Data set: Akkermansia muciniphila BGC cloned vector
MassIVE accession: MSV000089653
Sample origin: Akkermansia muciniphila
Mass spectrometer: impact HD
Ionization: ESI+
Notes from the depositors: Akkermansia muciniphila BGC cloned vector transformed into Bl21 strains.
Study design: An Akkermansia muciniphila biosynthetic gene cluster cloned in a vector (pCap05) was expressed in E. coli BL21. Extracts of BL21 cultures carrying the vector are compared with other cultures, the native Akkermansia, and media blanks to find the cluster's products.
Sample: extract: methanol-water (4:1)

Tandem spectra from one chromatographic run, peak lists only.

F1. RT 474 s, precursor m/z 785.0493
mz <- c(783.5342, 783.2827, 783.0337, 782.7847, 782.5356, 749.7615, 738.7554, 670.4622, 583.3923, 554.3726, 496.3269, 438.2905, 389.2517, 233.1752, 215.1453, 175.1322, 117.0911, 99.0809)
intensity <- c(75, 83, 93, 98, 100, 62, 56, 52, 73, 53, 55, 46, 45, 58, 45, 89, 80, 95)

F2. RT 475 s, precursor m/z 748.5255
mz <- c(746.5085, 746.2594, 737.4987, 728.4982, 641.4351, 583.8934, 583.3926, 576.3878, 554.3741, 547.3625, 525.3520, 496.3294, 467.3071, 438.2868, 380.2452, 186.1242, 175.1331, 117.0908)
intensity <- c(70, 88, 66, 75, 64, 100, 77, 64, 63, 61, 73, 99, 93, 96, 81, 92, 98, 98)

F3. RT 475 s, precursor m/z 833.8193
mz <- c(833.8215, 830.8151, 830.5627, 786.5370, 737.4987, 641.4290, 583.3967, 525.3542, 496.3223, 473.9781, 467.3122, 438.2923, 409.2656, 233.1722, 175.1334, 157.1241, 117.0911, 115.0760)
intensity <- c(100, 11, 8, 8, 8, 6, 10, 6, 6, 6, 6, 9, 7, 8, 13, 6, 9, 10)

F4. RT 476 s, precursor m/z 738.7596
mz <- c(738.7585, 735.5066, 641.4331, 612.9165, 612.4125, 583.8954, 583.3958, 554.3688, 525.8527, 525.3505, 496.8331, 496.3287, 447.2955, 438.2878, 409.2688, 175.1329, 117.0927, 108.0861)
intensity <- c(100, 4, 3, 3, 3, 3, 3, 6, 3, 6, 3, 3, 3, 5, 3, 4, 4, 3)

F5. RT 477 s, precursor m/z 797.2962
mz <- c(797.2965, 786.5485, 775.5363, 700.9709, 679.4547, 641.4320, 612.9094, 525.3532, 496.8306, 467.3078, 409.7673, 380.2458, 233.1749, 215.1443, 186.1235, 175.1325, 157.1223, 117.0898)
intensity <- c(100, 7, 8, 6, 6, 8, 6, 7, 6, 7, 7, 6, 9, 9, 10, 12, 8, 15)

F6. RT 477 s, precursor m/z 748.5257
mz <- c(746.7617, 746.5118, 746.2567, 737.5009, 670.4559, 641.4301, 576.3873, 554.8710, 554.3756, 525.3469, 496.3305, 467.3098, 438.2877, 409.2667, 380.2463, 186.1241, 117.0915, 99.0802)
intensity <- c(49, 67, 54, 55, 62, 73, 55, 52, 61, 85, 65, 56, 52, 82, 54, 67, 100, 49)

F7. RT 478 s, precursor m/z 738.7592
mz <- c(738.7583, 735.7557, 670.4576, 641.4388, 612.9158, 612.4169, 583.3912, 554.3727, 525.3523, 496.3310, 467.3118, 447.2927, 438.2845, 435.2884, 409.2694, 233.1758, 175.1338, 117.0912)
intensity <- c(100, 4, 3, 4, 3, 3, 4, 3, 5, 3, 4, 3, 3, 3, 3, 3, 3, 3)

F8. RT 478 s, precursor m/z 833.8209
mz <- c(833.8232, 830.5622, 786.5474, 670.4625, 641.4323, 612.4069, 583.3939, 554.3701, 548.3585, 525.3568, 489.3311, 273.1876, 233.1752, 186.1247, 175.1356, 157.1219, 117.0922, 99.0817)
intensity <- c(100, 9, 6, 6, 7, 6, 9, 7, 6, 7, 6, 6, 6, 6, 7, 12, 6, 8)

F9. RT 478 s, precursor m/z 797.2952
mz <- c(797.2952, 794.5431, 775.5363, 775.2779, 750.0133, 642.4253, 621.4157, 591.3963, 583.3904, 525.3544, 447.2902, 438.2882, 233.1732, 186.1242, 175.1323, 157.1235, 117.0914, 99.0807)
intensity <- c(100, 8, 8, 9, 7, 9, 8, 9, 9, 10, 12, 8, 12, 9, 15, 13, 17, 10)

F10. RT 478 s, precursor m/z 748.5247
mz <- c(746.5094, 746.2565, 746.0151, 737.5021, 670.4559, 641.4387, 612.4153, 583.3924, 554.8764, 496.3304, 467.3123, 460.3003, 438.2918, 402.2627, 233.1738, 186.1247, 175.1340, 117.0901)
intensity <- c(68, 85, 75, 45, 55, 79, 67, 56, 47, 71, 49, 51, 100, 51, 49, 70, 53, 98)

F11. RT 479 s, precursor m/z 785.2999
mz <- c(783.7801, 783.5356, 783.2839, 783.0334, 782.7849, 782.5342, 739.5067, 739.0092, 738.7562, 679.4576, 670.4524, 612.4136, 554.3704, 467.3090, 438.2925, 409.2697, 380.2470, 117.0914)
intensity <- c(36, 46, 45, 100, 90, 89, 45, 51, 44, 42, 47, 40, 39, 46, 37, 61, 37, 71)

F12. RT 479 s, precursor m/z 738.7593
mz <- c(738.7582, 735.7571, 735.5049, 735.2569, 670.4569, 612.4128, 583.3938, 554.3720, 525.8542, 525.3538, 496.3304, 467.3085, 438.2887, 409.2664, 389.2491, 186.1262, 175.1343, 117.0921)
intensity <- c(100, 4, 3, 3, 3, 3, 5, 3, 3, 3, 3, 3, 3, 5, 3, 3, 3, 3)

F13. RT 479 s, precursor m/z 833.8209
mz <- c(833.8194, 831.0630, 830.8132, 830.5723, 830.0659, 744.4921, 699.4819, 670.4579, 612.9136, 612.4147, 496.3324, 489.3182, 233.1722, 175.1347, 157.1231, 117.0912, 108.0864, 99.0796)
intensity <- c(100, 8, 6, 10, 6, 6, 5, 5, 5, 6, 7, 5, 7, 14, 8, 9, 7, 5)

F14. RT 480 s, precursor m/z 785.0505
mz <- c(783.2789, 783.0338, 782.7852, 782.5350, 641.4328, 612.9161, 612.4229, 583.3898, 554.3748, 431.2798, 409.2682, 244.1674, 233.1721, 175.1335, 157.1227, 117.0920, 115.0747, 99.0805)
intensity <- c(55, 100, 84, 47, 47, 42, 53, 47, 58, 39, 63, 41, 50, 44, 42, 69, 40, 60)

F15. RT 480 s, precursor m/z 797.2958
mz <- c(797.2966, 794.0590, 786.5391, 678.4457, 670.4555, 641.4284, 583.3931, 554.8780, 554.3674, 498.9946, 496.8388, 496.3320, 438.2861, 380.2435, 186.1246, 175.1338, 157.1217, 117.0913)
intensity <- c(100, 11, 8, 8, 9, 12, 10, 11, 12, 8, 11, 13, 8, 9, 9, 18, 8, 20)

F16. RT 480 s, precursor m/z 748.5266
mz <- c(746.5076, 746.2612, 699.4810, 670.4595, 641.4337, 612.4146, 547.3603, 525.3503, 518.3495, 496.3315, 489.3273, 467.3107, 438.2868, 415.9420, 409.2626, 233.1720, 175.1330, 117.0902)
intensity <- c(61, 100, 49, 44, 53, 62, 45, 94, 47, 82, 50, 48, 46, 49, 48, 50, 43, 98)

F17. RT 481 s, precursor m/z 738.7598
mz <- c(738.7585, 735.7588, 735.5078, 735.2542, 699.4783, 641.9372, 612.9177, 583.3923, 554.3692, 525.3531, 496.3304, 467.8162, 467.3111, 438.2878, 435.2880, 409.2680, 186.1246, 117.0911)
intensity <- c(100, 3, 2, 3, 2, 3, 2, 4, 4, 3, 4, 2, 4, 4, 2, 3, 3, 4)

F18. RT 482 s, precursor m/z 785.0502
mz <- c(783.5352, 783.2864, 783.0415, 782.7877, 782.5364, 738.7530, 670.4601, 641.4417, 612.4174, 583.8864, 583.3938, 496.8305, 438.2899, 409.2719, 175.1338, 137.1091, 117.0915, 115.0755)
intensity <- c(38, 67, 100, 72, 44, 43, 46, 43, 42, 38, 45, 36, 51, 44, 67, 39, 60, 37)

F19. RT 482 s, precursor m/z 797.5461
mz <- c(797.5441, 795.5405, 786.5402, 699.4727, 613.4052, 583.9009, 554.3749, 525.3509, 496.3352, 493.9912, 467.8114, 438.7843, 438.2884, 409.2636, 233.1750, 175.1326, 108.0847, 87.0449)
intensity <- c(100, 6, 8, 7, 9, 7, 8, 7, 7, 6, 7, 7, 9, 6, 15, 10, 13, 8)

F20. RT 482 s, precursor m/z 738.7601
mz <- c(738.7579, 735.7582, 735.5016, 735.2556, 699.4695, 641.4326, 583.3917, 554.3740, 525.8553, 525.3517, 496.3320, 467.3116, 438.2891, 435.2865, 409.2672, 186.1238, 175.1319, 117.0915)
intensity <- c(100, 3, 3, 3, 2, 3, 4, 3, 2, 3, 4, 3, 5, 2, 3, 2, 3, 3)

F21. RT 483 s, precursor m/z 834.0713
mz <- c(834.0665, 832.5498, 830.8151, 830.5723, 830.3115, 815.5544, 641.4343, 600.7159, 554.3746, 525.3510, 467.3070, 438.2883, 416.2810, 233.1740, 175.1316, 157.1213, 117.0920, 99.0816)
intensity <- c(100, 7, 9, 10, 8, 6, 8, 6, 9, 8, 9, 9, 6, 11, 8, 9, 11, 6)

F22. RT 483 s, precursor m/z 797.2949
mz <- c(797.2953, 795.5237, 794.5585, 699.4791, 641.4395, 613.4039, 612.4122, 583.8926, 525.3511, 467.3009, 409.2690, 233.1743, 215.1454, 186.1237, 175.1326, 117.0913, 99.0809, 87.0450)
intensity <- c(100, 8, 8, 7, 10, 7, 7, 6, 9, 13, 12, 9, 7, 9, 10, 13, 8, 7)

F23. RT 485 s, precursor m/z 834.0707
mz <- c(834.0707, 830.8251, 795.5309, 786.7870, 786.5480, 775.2781, 757.5190, 738.5019, 699.4734, 583.3921, 525.3428, 438.2870, 431.2753, 409.2683, 388.2448, 175.1359, 117.0911, 99.0804)
intensity <- c(100, 11, 7, 8, 7, 7, 7, 8, 7, 11, 8, 8, 7, 12, 7, 13, 11, 11)

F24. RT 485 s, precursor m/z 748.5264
mz <- c(746.7607, 746.5092, 746.2574, 746.0049, 612.9235, 583.3915, 547.3641, 525.8505, 525.3503, 496.3304, 467.3080, 438.7892, 438.2867, 435.2837, 409.2654, 175.1340, 157.1040, 117.0913)
intensity <- c(49, 84, 100, 56, 47, 65, 45, 48, 66, 82, 63, 54, 49, 62, 77, 46, 56, 58)

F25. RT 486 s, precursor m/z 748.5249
mz <- c(747.0134, 746.7577, 746.5099, 746.2622, 728.4964, 679.4589, 641.4312, 612.4164, 554.3714, 496.3339, 493.3309, 489.3172, 438.2891, 415.9409, 409.2721, 380.2460, 175.1324, 108.0877)
intensity <- c(48, 46, 51, 100, 32, 33, 35, 57, 39, 44, 34, 43, 49, 35, 33, 41, 39, 33)

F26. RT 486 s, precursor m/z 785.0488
mz <- c(783.5460, 783.2848, 783.0344, 782.7797, 782.5350, 738.7613, 738.5068, 641.9352, 576.3859, 562.3674, 554.3756, 525.3538, 438.2939, 380.2508, 186.1237, 175.1341, 157.1218, 117.0918)
intensity <- c(69, 63, 100, 81, 73, 39, 42, 40, 41, 49, 52, 56, 47, 44, 41, 47, 46, 39)

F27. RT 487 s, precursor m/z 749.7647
mz <- c(749.7635, 746.5079, 746.2709, 670.4586, 641.4362, 612.4146, 583.3915, 554.3709, 525.3604, 496.3287, 467.3123, 447.2916, 438.2905, 431.2836, 409.2672, 402.2584, 233.1771, 175.1333)
intensity <- c(100, 4, 3, 4, 6, 4, 4, 4, 3, 5, 5, 3, 4, 3, 3, 3, 3, 4)

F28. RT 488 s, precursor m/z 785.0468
mz <- c(783.5387, 783.2866, 783.0362, 782.7858, 782.5398, 739.0065, 738.7553, 738.5053, 699.4783, 641.4349, 634.4255, 612.4124, 554.3724, 438.2862, 409.2687, 175.1327, 157.1221, 117.0911)
intensity <- c(60, 86, 75, 100, 57, 67, 59, 43, 54, 58, 42, 62, 52, 81, 55, 68, 46, 63)

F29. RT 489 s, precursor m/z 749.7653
mz <- c(749.7657, 746.7572, 746.5080, 746.2587, 670.4547, 641.9418, 612.4111, 583.3857, 576.8910, 554.3741, 547.3617, 525.3528, 496.3279, 467.3113, 415.9399, 409.2699, 157.1222, 117.0924)
intensity <- c(100, 5, 5, 4, 3, 4, 4, 4, 3, 3, 3, 4, 5, 3, 3, 4, 3, 3)

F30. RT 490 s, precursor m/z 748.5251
mz <- c(746.5137, 746.2640, 746.0093, 699.4803, 641.9407, 641.4412, 612.4170, 576.3860, 554.3654, 496.3298, 489.3259, 467.3121, 438.2932, 415.9406, 409.7665, 409.2702, 175.1333, 117.0916)
intensity <- c(66, 100, 45, 48, 52, 50, 52, 44, 48, 68, 59, 57, 75, 46, 48, 49, 44, 65)

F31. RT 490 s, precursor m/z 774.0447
mz <- c(772.5359, 772.2744, 772.0287, 771.7757, 771.5233, 583.3897, 554.3694, 525.3535, 493.3271, 467.3105, 438.2936, 425.9469, 409.2702, 380.2423, 233.1724, 186.1262, 175.1348, 117.0924)
intensity <- c(38, 72, 79, 100, 80, 29, 37, 41, 28, 33, 28, 29, 38, 33, 30, 29, 28, 58)

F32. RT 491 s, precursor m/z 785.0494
mz <- c(783.5403, 783.2871, 783.0379, 782.7822, 782.5369, 739.2576, 641.4358, 612.4133, 583.3974, 525.3533, 467.3078, 438.2884, 409.2671, 380.2465, 233.1706, 175.1343, 157.1206, 117.0910)
intensity <- c(60, 42, 83, 100, 51, 36, 41, 33, 34, 33, 38, 35, 35, 46, 43, 40, 36, 41)

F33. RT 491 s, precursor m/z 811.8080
mz <- c(811.8055, 809.5414, 809.3063, 809.0509, 808.8009, 808.5533, 808.3050, 808.0585, 699.9680, 532.6927, 496.3309, 402.2655, 233.1742, 215.1460, 186.1252, 175.1324, 157.1228, 117.0913)
intensity <- c(100, 6, 10, 12, 18, 30, 16, 5, 5, 5, 5, 4, 11, 5, 7, 6, 10, 7)

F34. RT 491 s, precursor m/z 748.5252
mz <- c(746.7668, 746.5096, 746.2629, 746.0056, 737.5008, 670.4568, 641.4332, 583.3893, 563.3787, 525.3535, 496.8316, 467.3105, 460.2995, 438.2907, 435.2846, 409.2682, 215.1472, 117.0908)
intensity <- c(75, 53, 74, 66, 53, 61, 65, 86, 56, 82, 53, 80, 54, 100, 57, 80, 59, 63)

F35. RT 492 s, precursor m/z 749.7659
mz <- c(749.7646, 746.2567, 737.4999, 670.4598, 663.4429, 641.4332, 634.4289, 612.4090, 583.3942, 554.3742, 525.8567, 525.3469, 496.8301, 496.3317, 467.3085, 438.2875, 233.1740, 117.0900)
intensity <- c(100, 3, 3, 3, 3, 4, 3, 3, 5, 4, 3, 4, 3, 3, 3, 2, 4, 2)

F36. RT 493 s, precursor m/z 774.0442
mz <- c(772.5280, 772.2794, 772.0275, 771.7775, 771.5247, 738.7630, 699.4762, 641.4419, 612.4135, 598.3986, 540.3585, 525.3508, 496.3295, 467.3103, 186.1240, 175.1329, 157.1253, 117.0914)
intensity <- c(29, 56, 84, 100, 53, 26, 19, 24, 23, 22, 22, 26, 20, 22, 29, 26, 21, 32)

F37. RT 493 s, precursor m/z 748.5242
mz <- c(746.7649, 746.5082, 746.2648, 746.0126, 641.4298, 583.3914, 554.8730, 554.3715, 547.3685, 525.3494, 496.3292, 467.3108, 438.2918, 409.2690, 186.1246, 175.1326, 117.0909, 115.0764)
intensity <- c(59, 62, 81, 65, 48, 49, 73, 55, 61, 64, 49, 73, 78, 100, 54, 59, 57, 56)

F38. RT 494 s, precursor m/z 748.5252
mz <- c(746.7598, 746.5106, 746.2593, 670.9663, 670.4579, 641.4396, 583.3955, 554.3672, 525.3517, 496.8344, 496.3309, 467.3085, 438.7915, 438.2928, 409.2664, 380.2456, 117.0915, 115.0770)
intensity <- c(91, 60, 71, 50, 51, 58, 67, 89, 96, 73, 66, 72, 55, 51, 74, 62, 100, 61)

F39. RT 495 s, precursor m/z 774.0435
mz <- c(772.5304, 772.2826, 772.0311, 771.7767, 771.5269, 641.9330, 612.4209, 583.3931, 554.3725, 525.8495, 525.3533, 511.8329, 496.3271, 473.9837, 438.2906, 175.1318, 157.1241, 117.0906)
intensity <- c(71, 68, 100, 99, 56, 23, 26, 24, 23, 27, 23, 24, 45, 29, 23, 32, 24, 42)

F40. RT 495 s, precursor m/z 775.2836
mz <- c(775.2817, 772.5264, 772.2761, 772.0320, 771.7758, 771.5190, 757.5197, 738.7582, 670.4540, 641.4352, 612.4243, 554.3705, 525.3533, 468.3163, 233.1720, 175.1339, 157.1217, 117.0913)
intensity <- c(100, 4, 4, 3, 3, 2, 2, 2, 2, 2, 2, 3, 3, 2, 2, 2, 3, 3)

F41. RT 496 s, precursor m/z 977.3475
mz <- c(977.3463, 969.6754, 728.4978, 670.4550, 612.4183, 583.8937, 583.3954, 554.3739, 525.8495, 525.3514, 496.3330, 467.3113, 380.2479, 186.1227, 175.1338, 117.0898, 115.0764, 99.0792)
intensity <- c(100, 3, 5, 4, 6, 3, 4, 6, 4, 5, 4, 4, 4, 4, 4, 6, 3, 3)

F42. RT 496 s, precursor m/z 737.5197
mz <- c(736.0060, 735.5045, 735.2547, 735.0022, 670.4532, 641.4336, 612.9194, 583.8952, 583.3954, 554.8734, 554.3744, 525.3535, 496.3337, 467.3090, 438.2880, 435.2846, 409.2672, 380.2464)
intensity <- c(40, 95, 100, 54, 39, 36, 35, 47, 36, 46, 72, 67, 90, 48, 61, 35, 48, 41)

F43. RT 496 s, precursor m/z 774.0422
mz <- c(772.5265, 772.2803, 772.0311, 771.7786, 771.5241, 670.4607, 612.4124, 583.3919, 525.3547, 496.3307, 467.3094, 438.2867, 389.2503, 255.1560, 233.1734, 175.1331, 157.1217, 117.0908)
intensity <- c(27, 63, 100, 73, 56, 18, 21, 20, 23, 18, 18, 25, 17, 19, 19, 31, 19, 28)

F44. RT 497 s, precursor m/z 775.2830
mz <- c(775.2815, 772.5269, 772.2795, 772.0353, 771.7770, 738.7609, 738.5052, 641.4352, 612.4099, 583.3867, 511.3289, 484.3199, 438.2880, 380.2450, 215.1472, 157.1216, 117.0917, 99.0804)
intensity <- c(100, 3, 4, 6, 4, 3, 3, 2, 3, 2, 2, 2, 2, 2, 2, 3, 4, 2)

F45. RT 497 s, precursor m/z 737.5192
mz <- c(735.7543, 735.5054, 735.2540, 735.0012, 670.4618, 641.4317, 612.9162, 612.4128, 583.3912, 554.3705, 525.3527, 496.3299, 467.3091, 438.2879, 415.9395, 409.2654, 186.1237, 117.0921)
intensity <- c(57, 99, 100, 59, 40, 59, 38, 44, 43, 68, 56, 55, 42, 66, 42, 48, 40, 36)

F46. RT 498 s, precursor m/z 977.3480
mz <- c(977.3486, 670.4559, 641.9388, 612.4188, 583.8934, 583.3900, 554.8744, 554.3820, 525.8624, 525.3539, 496.3300, 467.8055, 467.3073, 438.7893, 409.2716, 157.1217, 117.0912, 99.0821)
intensity <- c(100, 6, 4, 4, 6, 6, 5, 4, 3, 4, 4, 4, 6, 3, 3, 5, 6, 4)

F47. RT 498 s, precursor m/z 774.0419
mz <- c(772.5269, 772.2740, 772.0244, 771.7786, 771.5285, 750.2585, 739.0094, 738.7617, 641.9334, 554.3735, 525.3484, 467.3094, 445.2895, 438.2919, 409.2671, 387.2471, 175.1326, 117.0913)
intensity <- c(31, 40, 100, 90, 54, 29, 23, 22, 22, 21, 25, 25, 23, 30, 22, 22, 24, 27)

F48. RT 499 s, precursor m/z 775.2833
mz <- c(775.2816, 772.5340, 772.2838, 772.0347, 771.7786, 739.0061, 738.7613, 738.5118, 670.4543, 525.8588, 496.8326, 496.3310, 467.8130, 467.3112, 435.2872, 233.1757, 186.1235, 175.1323)
intensity <- c(100, 3, 4, 5, 5, 2, 2, 2, 2, 2, 2, 2, 2, 3, 2, 2, 2, 2)

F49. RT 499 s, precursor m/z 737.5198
mz <- c(735.7559, 735.5076, 735.2560, 735.0000, 670.4542, 641.4333, 612.4177, 583.3896, 554.3738, 525.3510, 496.3304, 474.3153, 467.3091, 438.7911, 409.2695, 380.2497, 186.1241, 117.0903)
intensity <- c(63, 78, 100, 47, 37, 52, 44, 53, 41, 52, 52, 45, 54, 41, 46, 38, 37, 40)

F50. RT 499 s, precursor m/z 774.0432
mz <- c(772.5283, 772.2806, 772.0284, 771.7769, 771.5262, 750.0158, 749.5118, 738.7562, 738.5049, 641.9357, 598.3929, 525.3513, 503.3352, 453.2952, 351.2282, 186.1244, 175.1319, 117.0921)
intensity <- c(31, 55, 100, 80, 66, 25, 23, 30, 24, 19, 21, 27, 20, 20, 20, 24, 28, 34)

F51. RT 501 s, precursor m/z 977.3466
mz <- c(977.3500, 758.0230, 670.4562, 641.4384, 612.4136, 583.8931, 583.3938, 554.3736, 525.3550, 496.8305, 496.3319, 467.3093, 409.2682, 233.1767, 175.1320, 157.1215, 117.0909, 99.0793)
intensity <- c(100, 3, 4, 5, 4, 3, 7, 4, 5, 3, 6, 5, 5, 3, 6, 3, 5, 3)

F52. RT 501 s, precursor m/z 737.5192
mz <- c(736.0029, 735.7573, 735.5073, 735.2572, 735.0068, 670.4539, 612.4135, 583.8931, 583.3989, 554.3707, 525.3502, 496.8300, 496.3298, 467.3089, 438.7895, 409.2669, 380.2457, 186.1248)
intensity <- c(35, 59, 100, 88, 51, 38, 72, 46, 37, 59, 46, 40, 59, 67, 48, 82, 38, 40)

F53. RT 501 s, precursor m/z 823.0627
mz <- c(823.0627, 820.0700, 819.8229, 819.5743, 819.3063, 787.0298, 729.0040, 700.4665, 641.9377, 612.4083, 605.3961, 496.8376, 496.3315, 467.3030, 157.1223, 117.0911, 99.0806, 87.0450)
intensity <- c(100, 4, 5, 4, 3, 3, 3, 3, 3, 4, 3, 3, 3, 5, 5, 3, 5, 3)

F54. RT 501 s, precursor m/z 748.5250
mz <- c(746.7627, 746.5078, 746.2563, 746.0135, 699.4794, 679.4677, 670.4594, 641.4417, 612.4136, 583.4019, 554.8773, 525.3534, 496.3290, 489.3163, 488.6543, 473.9811, 467.3070, 409.2675)
intensity <- c(70, 72, 76, 72, 66, 44, 49, 49, 72, 54, 43, 52, 74, 42, 49, 50, 100, 65)

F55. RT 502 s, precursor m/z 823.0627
mz <- c(823.0627, 819.8124, 819.5635, 808.5528, 775.7783, 775.5282, 612.9169, 554.3696, 525.3482, 508.6613, 438.2880, 431.2767, 233.1778, 215.1458, 175.1325, 157.1216, 117.0926, 81.0335)
intensity <- c(100, 4, 6, 3, 3, 3, 4, 5, 3, 3, 4, 3, 4, 3, 6, 3, 4, 4)

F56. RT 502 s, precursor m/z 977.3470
mz <- c(977.3478, 911.6248, 757.5176, 699.9751, 699.4825, 670.4565, 641.4344, 612.4091, 583.3921, 563.3725, 554.3745, 525.3435, 496.3297, 467.3091, 438.2914, 186.1242, 117.0920, 99.0814)
intensity <- c(100, 3, 3, 4, 5, 3, 6, 4, 3, 3, 5, 5, 5, 4, 4, 3, 5, 3)

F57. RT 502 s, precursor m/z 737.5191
mz <- c(736.0090, 735.7562, 735.5026, 735.2560, 734.9977, 641.4346, 612.9160, 612.4095, 583.8958, 583.3948, 554.3685, 525.3528, 467.3152, 438.2869, 435.2863, 415.9390, 409.2685, 380.2477)
intensity <- c(39, 50, 70, 100, 49, 44, 35, 43, 35, 48, 38, 46, 42, 52, 33, 36, 62, 44)

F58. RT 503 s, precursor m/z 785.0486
mz <- c(783.5367, 783.2855, 783.0344, 782.7806, 782.5356, 749.7717, 739.0134, 738.7576, 738.5065, 641.4306, 612.4119, 605.4022, 554.3676, 496.8257, 438.2901, 233.1754, 175.1324, 117.0903)
intensity <- c(63, 51, 100, 92, 55, 31, 45, 32, 30, 29, 31, 34, 32, 37, 42, 36, 28, 46)

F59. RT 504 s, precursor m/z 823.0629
mz <- c(823.0620, 820.0582, 819.8083, 819.5581, 819.2990, 786.7921, 786.5389, 786.2869, 670.9559, 522.6780, 469.9775, 467.3097, 460.3068, 233.1737, 186.1245, 175.1340, 117.0909, 99.0802)
intensity <- c(100, 4, 5, 4, 6, 5, 5, 4, 3, 4, 3, 3, 3, 3, 3, 4, 4, 4)

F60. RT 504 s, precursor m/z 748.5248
mz <- c(747.0105, 746.7641, 746.5128, 746.2654, 663.4468, 583.3893, 554.3713, 525.3486, 496.3290, 467.3094, 438.7912, 438.2868, 415.9420, 380.2420, 186.1250, 175.1337, 157.1238, 117.0906)
intensity <- c(61, 53, 68, 100, 44, 43, 39, 59, 48, 40, 43, 65, 57, 41, 35, 40, 52, 39)

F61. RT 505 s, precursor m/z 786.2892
mz <- c(786.2892, 783.5357, 783.2850, 783.0315, 782.7900, 782.5349, 738.4971, 728.4848, 670.4581, 641.4274, 612.4174, 467.8140, 438.2876, 409.2692, 380.7442, 186.1247, 175.1333, 117.0917)
intensity <- c(100, 3, 4, 6, 5, 2, 2, 2, 3, 3, 3, 2, 2, 3, 2, 3, 3, 3)

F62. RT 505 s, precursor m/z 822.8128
mz <- c(822.8152, 820.0622, 819.8076, 819.5584, 819.3167, 795.5507, 786.2982, 775.7870, 700.4716, 613.4092, 561.3759, 554.3795, 525.8521, 489.3192, 467.3163, 431.2692, 175.1348, 117.0893)
intensity <- c(100, 4, 4, 3, 5, 3, 3, 3, 2, 2, 2, 3, 2, 2, 2, 3, 3, 3)

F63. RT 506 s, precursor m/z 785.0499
mz <- c(783.5399, 783.2838, 783.1252, 783.0364, 782.7849, 782.5307, 739.2610, 738.7584, 670.4570, 612.4180, 583.3867, 554.3696, 525.3545, 496.3304, 473.9806, 438.2827, 409.2642, 157.1197)
intensity <- c(43, 41, 33, 100, 80, 59, 36, 65, 40, 45, 41, 40, 32, 34, 33, 35, 40, 34)

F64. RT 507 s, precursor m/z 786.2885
mz <- c(786.2890, 783.0353, 782.7810, 750.0095, 739.0063, 738.7497, 670.4550, 583.3851, 554.8859, 532.0244, 525.3530, 518.3448, 487.3282, 467.3122, 438.2880, 233.1752, 117.0920, 99.0806)
intensity <- c(100, 7, 3, 3, 2, 3, 3, 3, 2, 2, 3, 3, 2, 2, 3, 2, 2, 4)

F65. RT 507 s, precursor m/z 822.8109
mz <- c(822.8115, 820.0574, 819.5687, 819.3088, 786.5438, 786.2794, 776.0274, 775.7888, 775.2792, 620.4140, 554.3775, 496.3250, 489.3183, 473.9841, 409.2659, 233.1734, 175.1337, 117.0906)
intensity <- c(100, 4, 6, 7, 4, 3, 3, 3, 3, 3, 4, 3, 3, 3, 4, 3, 5, 3)

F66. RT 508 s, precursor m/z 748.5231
mz <- c(747.0134, 746.7537, 746.5115, 746.2591, 612.4108, 554.3749, 525.3516, 513.0135, 496.8288, 496.3312, 493.3328, 489.3270, 467.3092, 438.2931, 435.2876, 431.2785, 233.1766, 175.1317)
intensity <- c(35, 46, 78, 100, 35, 53, 47, 31, 34, 49, 31, 34, 54, 55, 39, 37, 35, 34)

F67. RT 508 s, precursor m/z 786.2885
mz <- c(786.2880, 783.5273, 783.2801, 783.0384, 782.7816, 782.5375, 758.0175, 678.4506, 583.3911, 562.3765, 554.3737, 518.3398, 496.3371, 438.2910, 380.2468, 157.1212, 117.0918, 99.0808)
intensity <- c(100, 2, 3, 5, 2, 2, 2, 2, 2, 2, 3, 2, 2, 2, 2, 2, 3, 2)

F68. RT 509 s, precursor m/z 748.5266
mz <- c(746.5140, 746.2650, 746.0055, 641.4309, 612.4130, 583.3922, 525.3477, 496.8330, 496.3294, 489.3233, 467.8057, 467.3084, 438.2868, 409.7687, 409.2640, 380.2483, 233.1747, 117.0912)
intensity <- c(47, 92, 48, 47, 61, 54, 45, 45, 44, 54, 43, 64, 49, 49, 58, 42, 41, 100)

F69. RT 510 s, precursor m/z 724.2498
mz <- c(724.2477, 721.2524, 720.9921, 720.7411, 685.4318, 612.4181, 583.3854, 554.3751, 525.8560, 525.3515, 467.3091, 447.2944, 313.1984, 233.1764, 186.1232, 175.1336, 117.0910, 108.0856)
intensity <- c(100, 11, 11, 17, 16, 16, 10, 12, 10, 17, 10, 10, 11, 12, 10, 13, 12, 11)

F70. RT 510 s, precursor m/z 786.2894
mz <- c(786.2903, 783.5329, 783.2896, 783.0411, 782.7850, 782.5316, 739.2614, 678.4536, 612.4144, 525.3539, 504.3247, 496.3243, 475.3018, 467.3097, 438.2875, 186.1244, 117.0925, 115.0742)
intensity <- c(100, 3, 4, 2, 4, 3, 3, 2, 2, 2, 4, 4, 2, 2, 3, 2, 4, 2)

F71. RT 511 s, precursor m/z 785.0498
mz <- c(783.5294, 783.2910, 783.0396, 782.7834, 782.5341, 739.2617, 739.0163, 738.5089, 737.5064, 670.4538, 583.3909, 554.3752, 525.3546, 518.3405, 438.2809, 409.2644, 233.1772, 99.0824)
intensity <- c(46, 79, 94, 100, 43, 53, 52, 36, 37, 34, 41, 35, 32, 39, 48, 36, 34, 37)

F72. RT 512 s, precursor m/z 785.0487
mz <- c(783.5393, 783.2922, 783.0337, 782.7840, 782.5321, 750.5186, 739.2524, 738.7559, 699.4666, 641.4361, 612.4084, 598.9011, 554.8762, 525.3474, 493.6655, 473.9802, 460.2981, 175.1329)
intensity <- c(43, 53, 60, 100, 49, 26, 48, 49, 28, 39, 32, 29, 28, 39, 25, 28, 27, 32)

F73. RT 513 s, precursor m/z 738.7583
mz <- c(738.7579, 735.7546, 735.5056, 735.2544, 699.4744, 670.4556, 612.4112, 583.3925, 554.8742, 554.3728, 525.8558, 525.3504, 496.3295, 467.3088, 438.2866, 415.9413, 409.2682, 380.2487)
intensity <- c(100, 2, 2, 2, 1, 1, 2, 2, 1, 3, 1, 1, 2, 1, 2, 1, 2, 1)

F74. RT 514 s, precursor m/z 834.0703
mz <- c(834.0719, 830.8171, 830.5598, 830.3141, 822.5607, 812.0486, 775.5322, 728.4948, 554.3682, 542.6932, 513.3365, 496.3316, 467.3083, 465.3001, 438.2902, 431.2810, 409.2675, 175.1368)
intensity <- c(100, 8, 7, 5, 5, 5, 4, 8, 5, 5, 5, 6, 7, 5, 5, 4, 5, 6)
